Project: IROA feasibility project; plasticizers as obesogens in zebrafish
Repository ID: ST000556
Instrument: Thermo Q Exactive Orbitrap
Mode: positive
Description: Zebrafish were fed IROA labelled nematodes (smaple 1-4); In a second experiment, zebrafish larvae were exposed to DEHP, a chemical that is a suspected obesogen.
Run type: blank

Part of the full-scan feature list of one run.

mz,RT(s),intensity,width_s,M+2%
201.148,645,4.2e4,2,-
563.376,646,3.2e4,4,-
223.169,646,3.1e4,21,-
558.418,646,9.5e4,5,-
90.506,646,5.8e4,2,-
183.137,646,1.9e4,3,-
227.164,646,6.4e4,3,-
158.040,647,2.0e4,22,-
235.130,647,1.6e4,6,-
103.061,647,2.3e4,20,-
89.107,647,1.6e4,1,-
109.065,647,3.4e4,4,-
261.109,647,2.2e4,3,-
90.506,648,4.8e4,2,-
83.517,648,5.9e4,2,-
81.502,648,1.6e4,2,-
151.112,648,4.5e4,4,-
265.177,648,1.8e4,3,-
73.532,649,6.9e4,11,-
327.141,649,5.8e4,3,-
102.061,649,9.7e4,4,-
90.548,649,6.4e4,4,-
288.921,649,1.8e4,3,-
211.132,649,1.8e4,5,-
327.217,649,1.6e4,2,-
83.517,649,6.0e4,2,-
296.969,649,1.7e4,14,-
339.140,650,1.8e4,3,-
209.154,650,2.2e4,6,-
225.111,650,1.6e4,2,-
74.531,650,1.9e4,2,-
103.507,650,1.7e4,2,-
91.505,651,2.7e4,2,-
427.101,651,1.8e4,2,-
241.142,651,1.7e4,3,-
99.557,651,1.9e4,15,-
85.076,651,1.8e4,2,-
206.140,652,1.8e4,4,-
141.127,652,1.8e4,6,-
98.008,653,2.0e4,3,-
224.146,653,1.9e4,2,-
102.062,653,8.6e4,3,-
90.505,653,5.9e4,6,-
123.116,653,3.1e4,5,-
199.133,653,1.8e4,4,-
263.161,654,5.3e4,18,-
220.935,654,3.5e4,239,-
81.540,654,1.7e4,7,-
90.507,654,6.2e4,5,-
167.143,654,2.3e4,4,-
181.122,654,2.1e4,3,-
427.101,654,1.6e4,2,-
467.093,655,3.8e4,2,-
249.206,655,2.2e4,3,-
171.138,655,4.7e4,4,-
392.287,655,3.9e4,493,-
163.075,656,4.1e4,4,-
341.157,656,1.8e4,2,-
239.127,656,3.4e4,4,-
73.532,657,6.1e4,4,-
90.507,657,5.7e4,5,-
83.037,657,4.5e4,22,-
195.137,657,2.7e4,3,-
175.090,657,1.8e4,10,-
348.275,658,5.7e4,2,-
197.625,658,1.7e4,2,-
163.111,658,7.1e4,3,-
133.101,658,3.2e4,4,-
167.143,658,2.9e4,3,-
213.600,658,2.2e4,2,-
185.100,658,2.0e4,2,-
165.128,658,2.0e4,3,-
185.153,658,6.7e4,3,-
183.138,658,3.1e4,3,-
369.193,658,2.1e4,2,-
410.221,658,1.9e4,2,-
207.136,658,5.2e4,3,-
139.111,658,4.8e4,6,-
277.215,658,1.9e4,2,-
156.600,658,1.7e4,2,-
125.096,659,3.0e4,10,-
169.045,659,1.7e4,45,-
288.921,659,1.6e4,12,-
109.022,659,9.3e4,114,-
143.106,659,4.5e4,7,-
366.283,659,1.1e5,4,-
99.505,659,1.8e4,8,-
371.239,660,6.8e4,4,-
349.257,660,6.1e4,4,-
73.532,660,6.1e4,2,-
90.550,660,4.3e4,1,-
235.130,660,2.1e4,3,-
99.506,660,1.8e4,5,-
81.501,660,1.7e4,8,-
70.514,661,3.1e4,24,-
221.073,661,3.1e4,3,-
176.083,661,3.1e4,2,-
111.080,661,1.7e4,13,-
231.158,661,6.6e4,2,-
90.505,661,6.0e4,7,-
166.112,661,4.8e4,6,-
253.105,661,2.4e4,3,-
331.217,661,1.6e4,2,-
327.141,661,7.7e4,3,-
387.274,661,6.4e4,4,-
213.148,661,3.3e4,3,-
73.532,661,5.9e4,2,-
193.973,662,6.1e4,242,-
88.023,662,1.2e5,1,-
83.517,662,6.4e4,4,-
183.945,662,2.3e4,144,-
102.007,662,9.3e4,7,-
200.073,662,2.8e4,3,-
156.984,662,2.7e4,213,-
89.107,662,1.7e4,2,-
155.143,663,2.6e4,12,-
167.107,663,1.6e4,3,-
340.230,663,1.8e4,2,-
83.038,663,3.5e4,2,-
239.127,664,8.3e4,3,-
341.157,664,3.0e4,3,-
290.268,664,1.8e4,3,-
163.075,664,4.7e4,4,-
99.558,664,1.7e4,3,-
89.507,664,1.3e5,6,-
90.507,664,5.5e4,3,-
163.039,664,4.4e4,3,-
195.065,664,1.9e4,2,-
111.055,665,2.5e4,146,-
153.091,665,1.7e4,8,-
197.625,665,2.3e4,2,-
327.141,665,1.2e5,3,-
385.183,665,3.3e4,3,-
284.961,665,2.8e4,2,-
286.958,665,2.8e4,2,-
213.600,665,2.5e4,2,-
369.194,665,2.4e4,2,-
222.621,665,2.3e4,4,-
211.133,665,2.0e4,3,-
277.215,665,2.0e4,3,-
103.955,665,1.8e4,1,-
348.275,665,6.5e4,2,-
544.346,665,2.4e4,3,-
322.186,665,2.0e4,3,-
99.505,665,1.8e4,4,-
410.221,665,1.7e4,2,-
102.006,666,8.8e4,10,-
83.517,666,5.5e4,2,-
98.008,666,1.9e4,3,-
343.114,666,1.9e4,3,-
222.119,666,7.3e4,4,-
387.274,666,6.4e4,4,-
102.063,666,6.1e4,2,-
156.600,666,1.9e4,2,-
192.138,666,9.3e4,2,-
89.008,666,1.7e4,3,-
99.055,667,1.0e5,113,-
213.185,667,3.7e4,2,-
617.463,667,2.8e4,5,-
365.169,667,2.2e4,2,-
116.015,667,1.8e4,5,-
599.436,667,2.7e4,5,-
343.187,667,2.6e4,3,-
81.539,667,1.6e4,4,-
199.169,667,7.5e4,2,-
90.506,667,6.2e4,2,-
82.019,667,3.2e4,7,-
253.142,667,3.2e4,2,-
181.159,667,2.8e4,2,-
193.158,667,2.5e4,3,-
147.080,667,1.6e4,5,-
181.086,668,6.5e4,4,-
262.237,668,1.7e4,2,-
616.460,668,8.1e4,5,-
91.505,668,2.8e4,18,-
73.532,668,5.6e4,1,-
621.418,668,2.4e4,4,-
93.024,669,2.4e4,5,-
151.075,670,2.5e4,3,-
169.533,670,8.1e4,3,-
224.063,670,5.9e4,3,-
263.055,670,4.4e4,3,-
225.059,670,3.6e4,2,-
182.039,670,2.7e4,2,-
385.182,670,2.0e4,3,-
160.527,670,6.6e4,3,-
325.027,670,2.9e4,3,-
113.071,670,2.3e4,71,-
277.177,671,2.9e4,4,-
171.138,671,7.3e4,5,-
82.519,671,2.2e4,14,-
237.146,671,1.9e4,6,-
90.507,671,6.2e4,2,-
233.151,671,1.7e4,3,-
83.517,671,6.0e4,2,-
73.532,671,5.5e4,3,-
89.507,673,1.3e5,9,-
341.157,673,3.4e4,4,-
81.014,673,1.9e4,3,-
102.007,673,8.7e4,9,-
